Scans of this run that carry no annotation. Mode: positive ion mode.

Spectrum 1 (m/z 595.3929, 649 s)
BIG PEAKS (above 20% of base peak):
166.085	173.077	184.887	198.181	226.950	226.996	362.183	385.279	492.556	495.528	525.290	526.129	526.284	538.591	548.926	563.282	587.913	593.842

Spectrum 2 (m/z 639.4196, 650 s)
BIG PEAKS (above 20% of base peak):
158.964	162.917	171.059	197.974	225.114	226.950	244.178	332.172	336.923	362.931	430.912	432.913	569.311	570.309	598.518	606.397	620.524	637.410

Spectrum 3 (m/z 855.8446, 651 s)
BIG PEAKS (above 20% of base peak):
226.950	441.297
MID-SIZE PEAKS (5-20%):
430.913	442.298	583.877	673.333	701.555	702.549	718.821	853.473
SMALL PEAKS (below 5%):
242.919	265.958	377.205	405.199	443.302	634.828	724.613	810.612

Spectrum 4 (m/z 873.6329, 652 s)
BIG PEAKS (above 20% of base peak):
226.949	441.297	442.298	455.312	456.319	533.250	592.268	593.275	871.566
MID-SIZE PEAKS (5-20%):
235.170	265.961	315.154	325.184	430.908	441.370	594.276	596.280	605.894

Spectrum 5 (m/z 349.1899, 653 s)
BIG PEAKS (above 20% of base peak):
197.971	206.919	207.030	216.040	219.181	242.090	259.237	277.140	314.126	326.215	347.128	347.159	347.249

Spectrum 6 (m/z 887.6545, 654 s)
BIG PEAKS (above 20% of base peak):
226.949	455.309	456.319
MID-SIZE PEAKS (5-20%):
243.942	252.875	265.966	276.902	321.701	430.906	457.318	459.287	469.264	546.016	593.286	607.303	702.858	885.598	887.647

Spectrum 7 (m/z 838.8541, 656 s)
BIG PEAKS (above 20% of base peak):
226.952	362.917	430.916	566.890
MID-SIZE PEAKS (5-20%):
226.247	235.206	261.186	265.183	270.989	291.230	331.245	403.246	414.173	557.995	585.482	634.875	770.850	771.473

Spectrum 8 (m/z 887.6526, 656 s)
BIG PEAKS (above 20% of base peak):
455.310	456.312
MID-SIZE PEAKS (5-20%):
90.975	226.952	256.087	311.914	343.006	362.923	431.317	441.298	448.910	456.392	457.323	561.809	570.917	591.255	607.284	885.582

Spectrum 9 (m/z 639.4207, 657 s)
BIG PEAKS (above 20% of base peak):
184.888	200.980	226.954	227.953	283.271	294.940	311.293	363.928	401.942	429.207	430.914	505.242	533.927	569.313	575.376	603.905	619.438	637.272

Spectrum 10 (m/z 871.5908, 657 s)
BIG PEAKS (above 20% of base peak):
226.953	441.295	442.299	455.310	456.311	533.252	592.264	593.273	594.275
MID-SIZE PEAKS (5-20%):
158.967	243.948	265.960	432.897	443.340	473.327	516.329	533.391	534.254

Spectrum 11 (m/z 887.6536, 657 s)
BIG PEAKS (above 20% of base peak):
455.312	456.312
MID-SIZE PEAKS (5-20%):
133.093	158.961	226.950	294.954	316.759	457.370	471.285	541.236	587.748	591.254	607.285	608.287	825.697	883.546	885.585	887.657

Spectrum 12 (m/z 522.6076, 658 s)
BIG PEAKS (above 20% of base peak):
184.888	270.314	320.861	455.312	456.314	456.821	457.319
MID-SIZE PEAKS (5-20%):
122.094	158.966	226.954	298.340	355.108	385.885	417.867	480.502	488.338	519.837	520.497

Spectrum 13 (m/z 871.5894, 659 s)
BIG PEAKS (above 20% of base peak):
226.949	265.960	441.294	442.301	455.311	456.316	533.252	592.264	593.270	594.278
MID-SIZE PEAKS (5-20%):
158.961	430.920	534.260	595.282	664.952	800.671	869.594	869.682

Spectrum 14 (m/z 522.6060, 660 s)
BIG PEAKS (above 20% of base peak):
158.968	159.971	184.898	252.877	270.313	320.865	388.853	455.314	456.319	456.838	519.840
MID-SIZE PEAKS (5-20%):
107.073	130.157	144.076	243.942	298.357	490.302	519.404

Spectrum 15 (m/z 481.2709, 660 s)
BIG PEAKS (above 20% of base peak):
441.296	442.301	443.306
MID-SIZE PEAKS (5-20%):
141.125	209.039	239.065	243.942	256.263	275.179	291.233	294.178	330.032	342.907	345.906	433.324	435.265	478.288	479.325

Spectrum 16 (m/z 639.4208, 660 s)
BIG PEAKS (above 20% of base peak):
128.952	158.963	186.108	193.004	205.056	265.960	283.259	301.974	311.275	312.296	362.928	395.087	401.956	419.243	437.181	569.315	598.951	637.438

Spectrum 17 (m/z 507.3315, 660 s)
BIG PEAKS (above 20% of base peak):
165.012	184.075	200.035	256.265	283.974	371.161	417.249	418.237	430.920	437.232	438.241	439.145	441.293	471.104	497.329	505.295	505.324	505.546

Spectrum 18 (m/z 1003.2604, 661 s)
BIG PEAKS (above 20% of base peak):
158.961	226.949	362.925	364.930	401.928	430.907	702.867
MID-SIZE PEAKS (5-20%):
150.977	231.134	265.959	281.057	336.952	395.103	465.216	591.184	731.882	938.314	1001.234

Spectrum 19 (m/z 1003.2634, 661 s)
BIG PEAKS (above 20% of base peak):
158.964	226.948	265.962	362.926	423.193	430.911	838.827
MID-SIZE PEAKS (5-20%):
135.019	223.079	228.949	252.886	288.012	308.172	360.040	363.923	525.828	788.743	894.430

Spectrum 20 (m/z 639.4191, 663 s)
BIG PEAKS (above 20% of base peak):
226.954	240.899	283.265	284.265	300.972	311.297	341.173	432.924	553.303	553.785	554.305	569.310	591.290	625.406	637.351	637.478	637.533	637.890

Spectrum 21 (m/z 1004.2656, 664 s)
BIG PEAKS (above 20% of base peak):
201.111	225.060	226.950	261.916	281.050	295.094	355.069	357.069	362.925	373.093	388.841	430.914	441.302	472.905	498.901	635.942	1001.204	1001.273

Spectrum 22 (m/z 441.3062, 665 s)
BIG PEAKS (above 20% of base peak):
123.076	195.120	252.878	260.893	302.324	304.977	317.797	319.944	337.131	357.140	371.176	372.162	438.238	438.296	438.501	439.244	439.292	439.346

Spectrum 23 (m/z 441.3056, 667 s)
BIG PEAKS (above 20% of base peak):
134.998	143.103	147.999	173.079	191.173	231.092	270.960	271.127	304.971	329.176	352.765	371.155	399.239	427.301	437.241	438.239	438.297	439.237

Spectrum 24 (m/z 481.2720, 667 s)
BIG PEAKS (above 20% of base peak):
441.296	442.299
MID-SIZE PEAKS (5-20%):
158.961	209.051	217.103	256.264	265.958	268.306	342.855	345.917	349.186	352.892	353.191	362.925	433.347	478.237	478.759	479.249

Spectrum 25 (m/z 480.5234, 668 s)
BIG PEAKS (above 20% of base peak):
157.082	173.029	213.078	228.229	253.096	280.093	284.290	312.091	337.134	362.929	411.734	413.280	441.299	442.306	452.755	477.234	477.317	478.767

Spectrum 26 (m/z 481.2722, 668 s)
BIG PEAKS (above 20% of base peak):
441.299	442.298
MID-SIZE PEAKS (5-20%):
165.091	209.040	226.244	226.975	227.194	257.271	277.024	285.293	291.223	393.053	405.115	448.796	460.294	478.776	479.281	479.348

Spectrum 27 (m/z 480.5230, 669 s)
BIG PEAKS (above 20% of base peak):
149.020	170.107	229.241	256.264	259.911	265.951	312.081	334.163	345.910	347.169	393.278	419.186	419.227	441.297	442.292	444.808	472.115	477.330

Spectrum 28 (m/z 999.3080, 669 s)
BIG PEAKS (above 20% of base peak):
223.060	225.050	226.950	281.049	341.022	355.066	371.098	372.101	373.095	429.086	430.096	430.909	439.231	445.121	447.127	522.605	657.394	725.219

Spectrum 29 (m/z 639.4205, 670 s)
BIG PEAKS (above 20% of base peak):
92.034	199.107	227.965	232.134	243.175	255.228	283.263	287.155	311.293	362.924	432.252	542.872	569.312	569.425	569.762	609.228	636.871	637.740

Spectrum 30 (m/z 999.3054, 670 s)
BIG PEAKS (above 20% of base peak):
226.952	236.980	266.993	283.052	298.100	341.017	343.025	355.069	356.068	357.076	359.028	371.102	445.120	446.125	498.892	825.731	859.863	964.240

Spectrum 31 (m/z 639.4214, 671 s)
BIG PEAKS (above 20% of base peak):
127.038	158.962	226.951	243.178	265.958	310.321	311.291	369.883	380.276	401.938	420.895	421.259	430.917	470.828	569.308	570.313	637.349	637.390

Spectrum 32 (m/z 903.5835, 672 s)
BIG PEAKS (above 20% of base peak):
158.967	226.950	294.945
MID-SIZE PEAKS (5-20%):
135.005	283.263	362.928	430.917	455.311	469.333	498.902	566.888	591.261	606.287	634.875	702.893	770.845	899.652	901.643

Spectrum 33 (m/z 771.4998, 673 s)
BIG PEAKS (above 20% of base peak):
158.965	226.950	362.922	430.913	498.900	566.885
MID-SIZE PEAKS (5-20%):
227.008	294.945	337.135	431.924	457.383	474.386	491.933	587.802	634.876	702.848	767.662	768.494

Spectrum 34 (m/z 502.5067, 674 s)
BIG PEAKS (above 20% of base peak):
158.959	160.037	226.951	231.089	287.125	320.865	362.916	364.181	365.074	367.909	437.231	448.724	457.263	459.215	470.780	499.793	500.405	500.517

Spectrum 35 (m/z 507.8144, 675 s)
BIG PEAKS (above 20% of base peak):
172.117	185.081	256.256	441.292	469.328	469.481	470.331	504.499	504.816	505.286
MID-SIZE PEAKS (5-20%):
204.088	225.897	342.189	354.891	390.846	433.241	442.297	463.241

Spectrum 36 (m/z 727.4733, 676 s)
BIG PEAKS (above 20% of base peak):
184.885	226.951	244.163	265.961	299.235	320.870	321.862	352.903	362.937	390.280	437.152	473.846	592.811	685.451	686.440	697.413	724.924	725.435

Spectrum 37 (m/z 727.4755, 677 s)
BIG PEAKS (above 20% of base peak):
141.094	158.962	185.886	207.968	226.947	227.143	243.945	311.219	327.207	376.200	456.829	457.944	554.498	566.915	592.807	660.791	685.423	725.456

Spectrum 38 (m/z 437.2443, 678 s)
BIG PEAKS (above 20% of base peak):
184.899	226.951	253.201	264.933	300.960	315.167	346.228	363.931	371.163	393.191	399.240	430.445	434.194	434.287	435.224	435.283	435.327

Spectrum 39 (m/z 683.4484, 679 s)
BIG PEAKS (above 20% of base peak):
225.041	226.951	282.279	295.101	299.065	341.015	342.008	343.013	359.025	360.069	362.927	371.157	378.903	402.008	427.358	429.085	430.906	662.455

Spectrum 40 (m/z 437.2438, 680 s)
BIG PEAKS (above 20% of base peak):
122.050	135.077	172.114	216.968	232.977	233.002	296.038	301.179	320.864	321.869	352.100	363.176	367.230	397.913	406.722	418.270	434.279	435.205

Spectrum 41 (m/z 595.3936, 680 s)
BIG PEAKS (above 20% of base peak):
226.949	227.059	254.280	267.124	269.141	283.313	320.858	338.221	362.926	457.302	460.922	465.539	503.209	511.578	525.292	538.589	592.644	593.659

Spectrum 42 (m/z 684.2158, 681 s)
BIG PEAKS (above 20% of base peak):
129.993	207.032	221.082	226.951	281.049	285.010	286.013	299.062	341.019	355.068	356.069	359.027	360.027	429.087	430.086	430.910	431.088	445.110

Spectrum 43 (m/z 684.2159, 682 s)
BIG PEAKS (above 20% of base peak):
149.046	158.962	207.031	221.084	224.061	225.041	226.951	239.099	285.009	299.062	341.016	355.072	356.070	359.025	360.032	429.087	430.089	431.080

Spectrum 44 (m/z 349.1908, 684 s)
BIG PEAKS (above 20% of base peak):
116.996	127.038	129.991	140.150	164.154	187.817	216.924	218.178	278.892	279.158	280.040	282.951	307.254	309.126	329.205	346.161	347.169	347.262

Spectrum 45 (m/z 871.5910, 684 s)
BIG PEAKS (above 20% of base peak):
158.963	226.956	533.250	534.253	592.265	593.277	594.278
MID-SIZE PEAKS (5-20%):
245.121	362.928	430.917	441.297	455.308	456.309	595.279	634.865	769.554	799.662	800.680

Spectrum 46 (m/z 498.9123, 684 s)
BIG PEAKS (above 20% of base peak):
226.952	362.928
MID-SIZE PEAKS (5-20%):
158.966	175.014	223.989	227.952	295.012	320.865	362.182	363.928	388.854	396.076	430.909	455.312	456.314	467.039	496.314	497.319

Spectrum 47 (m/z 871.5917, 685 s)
BIG PEAKS (above 20% of base peak):
226.949	430.915	455.324	533.252	566.883	592.265	593.273	594.278
MID-SIZE PEAKS (5-20%):
256.961	362.931	534.260	595.282	770.860	800.696	825.370	867.697	868.656	868.697

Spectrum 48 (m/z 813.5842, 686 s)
BIG PEAKS (above 20% of base peak):
135.003	150.127	226.951	362.923	430.912	474.936	534.264	535.267	536.269	605.890	811.650
MID-SIZE PEAKS (5-20%):
120.003	197.977	200.952	265.965	394.300	574.369	609.689

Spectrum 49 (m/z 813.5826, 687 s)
BIG PEAKS (above 20% of base peak):
150.124	226.952	229.139	268.959	270.983	287.158	337.851	357.125	413.202	422.886	534.261	535.268	536.271	811.549
MID-SIZE PEAKS (5-20%):
271.957	362.937	386.241	645.821

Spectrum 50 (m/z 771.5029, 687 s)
BIG PEAKS (above 20% of base peak):
158.963	226.951	362.927	430.916	498.895	566.886	634.877	727.923	767.652
MID-SIZE PEAKS (5-20%):
160.072	209.166	259.115	259.170	292.215	321.873	503.427	702.860	768.661

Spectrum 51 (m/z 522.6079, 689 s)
BIG PEAKS (above 20% of base peak):
143.072	204.988	256.269	270.314	320.869	321.867	386.859	455.312	456.316	480.512	481.519	485.296	504.254	504.330	516.374	520.334	520.540	520.584

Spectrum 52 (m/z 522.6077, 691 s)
BIG PEAKS (above 20% of base peak):
122.100	184.886	226.952	315.930	320.866	345.976	388.852	409.734	455.308	456.309	456.834	480.511	480.956	484.347	503.405	508.293	519.319	520.543

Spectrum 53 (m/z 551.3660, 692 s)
BIG PEAKS (above 20% of base peak):
123.103	150.137	158.964	171.064	178.113	211.006	263.329	324.357	353.187	455.320	464.515	469.446	481.259	507.400	508.543	536.551	548.597	549.593

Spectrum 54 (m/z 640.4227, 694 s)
BIG PEAKS (above 20% of base peak):
122.098	136.108	166.136	208.120	226.949	291.981	309.294	311.303	339.976	352.391	364.219	371.167	496.379	507.138	602.874	606.385	637.378	637.629

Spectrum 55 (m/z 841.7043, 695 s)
BIG PEAKS (above 20% of base peak):
158.965	226.951	291.194	430.920	503.242	566.888	585.447	702.863
MID-SIZE PEAKS (5-20%):
265.961	267.173	292.194	401.960	498.902	542.964	634.867	744.179	839.535	839.677

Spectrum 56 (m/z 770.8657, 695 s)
BIG PEAKS (above 20% of base peak):
158.964	226.952	236.146	430.915	498.898	537.909	566.880	634.881	766.650	768.648
MID-SIZE PEAKS (5-20%):
176.132	188.057	243.939	475.375	499.917	514.720	767.459	767.658

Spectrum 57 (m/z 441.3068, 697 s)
BIG PEAKS (above 20% of base peak):
99.045	161.066	190.101	226.949	265.964	273.067	299.165	371.173	372.158	376.248	381.204	435.231	437.243	438.238	439.239	439.279	439.342	439.518

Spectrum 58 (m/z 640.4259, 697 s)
BIG PEAKS (above 20% of base peak):
226.952	268.156	283.263	371.168	569.330	570.328	606.898	617.384	640.417
MID-SIZE PEAKS (5-20%):
129.995	161.018	255.218	265.987	294.936	299.155	419.275	437.959	606.394

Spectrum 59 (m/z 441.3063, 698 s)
BIG PEAKS (above 20% of base peak):
138.089	147.053	216.898	231.089	299.155	362.198	371.173	372.170	399.250	438.235	438.494	439.235	439.278	439.327

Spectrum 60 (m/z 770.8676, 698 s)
BIG PEAKS (above 20% of base peak):
226.950	362.929	498.895	634.872	702.876	766.661	767.654
MID-SIZE PEAKS (5-20%):
150.969	158.966	227.953	294.937	430.908	475.380	606.916	634.958	635.874	767.504	770.875

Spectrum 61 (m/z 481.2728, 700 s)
BIG PEAKS (above 20% of base peak):
204.085	205.992	216.087	226.944	228.226	243.945	256.259	259.109	275.108	280.120	345.898	398.174	401.936	433.319	441.230	441.293	442.304	478.284

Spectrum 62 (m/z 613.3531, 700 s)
BIG PEAKS (above 20% of base peak):
109.081	120.986	122.102	158.967	244.122	283.257	285.908	304.980	355.067	388.104	501.901	578.133	609.748	610.400	611.184	611.335	611.413	611.834

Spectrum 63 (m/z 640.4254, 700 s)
BIG PEAKS (above 20% of base peak):
61.989	226.947	265.954	283.263	283.313	284.265	300.972	312.305	372.158	420.780	437.164	447.894	540.842	562.875	567.384	572.996	637.389	638.614

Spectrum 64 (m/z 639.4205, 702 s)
BIG PEAKS (above 20% of base peak):
132.990	158.961	216.930	226.950	271.143	283.263	288.151	302.992	353.097	362.937	393.210	401.930	557.270	569.318	616.040	636.406	636.443	637.383

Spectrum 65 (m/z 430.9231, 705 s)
BIG PEAKS (above 20% of base peak):
226.952	429.316
MID-SIZE PEAKS (5-20%):
137.099	158.963	159.966	165.091	227.954	245.071	253.061	258.107	311.295	362.931	372.277	415.247	416.263	428.281
SMALL PEAKS (below 5%):
149.025	249.996

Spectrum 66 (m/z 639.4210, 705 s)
BIG PEAKS (above 20% of base peak):
226.954	253.194	265.964	283.257	310.275	335.302	337.931	362.933	421.193	427.272	430.928	520.575	569.321	569.543	635.540	636.423	637.401	637.487

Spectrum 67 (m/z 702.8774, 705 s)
BIG PEAKS (above 20% of base peak):
226.950	362.924	430.915	498.901
MID-SIZE PEAKS (5-20%):
103.038	156.987	158.964	171.035	227.956	244.231	392.938	420.891	427.868	566.906	609.405	625.371	626.402	634.870

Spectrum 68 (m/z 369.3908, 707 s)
BIG PEAKS (above 20% of base peak):
324.325	325.330
MID-SIZE PEAKS (5-20%):
109.121	127.096	168.042	214.965	245.062	267.266	290.137	299.117	303.109	321.858	324.382	326.329	328.065	343.106	367.142	367.340

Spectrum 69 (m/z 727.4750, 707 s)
BIG PEAKS (above 20% of base peak):
226.954	256.989	304.969	317.961	323.929	330.734	362.932	395.024	418.933	441.277	543.400	591.885	682.897	685.432	686.440	712.339	724.827	725.618

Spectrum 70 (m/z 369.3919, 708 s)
BIG PEAKS (above 20% of base peak):
324.326	325.329
SMALL PEAKS (below 5%):
162.998	282.279

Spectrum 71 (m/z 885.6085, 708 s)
BIG PEAKS (above 20% of base peak):
547.267	549.273	606.282	607.287	608.296	609.311
MID-SIZE PEAKS (5-20%):
226.949	362.920	406.939	431.920	531.447	534.255	548.271	549.355	815.502	881.627	882.788	883.602

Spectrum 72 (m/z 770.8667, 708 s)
BIG PEAKS (above 20% of base peak):
158.965	226.951	430.911	474.379	498.901	634.881	766.646	767.669
MID-SIZE PEAKS (5-20%):
265.982	294.947	362.927	401.928	499.892	566.883	605.899	631.298	702.847	767.489

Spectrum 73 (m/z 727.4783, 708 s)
BIG PEAKS (above 20% of base peak):
685.435	686.436
MID-SIZE PEAKS (5-20%):
189.052	195.003	214.123	272.695	361.316	479.245	521.138	545.425	657.378	687.444	696.430	722.408	724.827	725.235	725.550	725.601

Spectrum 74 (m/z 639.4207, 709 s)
BIG PEAKS (above 20% of base peak):
158.963	226.944	270.888	281.246	363.934	369.200	375.196	444.313	447.902	505.873	506.213	569.312	576.068	620.340	636.458	637.389	637.456	637.539

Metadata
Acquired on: maXis
Study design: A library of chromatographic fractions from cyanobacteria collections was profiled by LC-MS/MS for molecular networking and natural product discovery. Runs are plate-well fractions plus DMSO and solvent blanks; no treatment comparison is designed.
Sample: method: LC-ESI-qToF MS/MS, maXis; run type: blank
Project: Cyanobacteria
MassIVE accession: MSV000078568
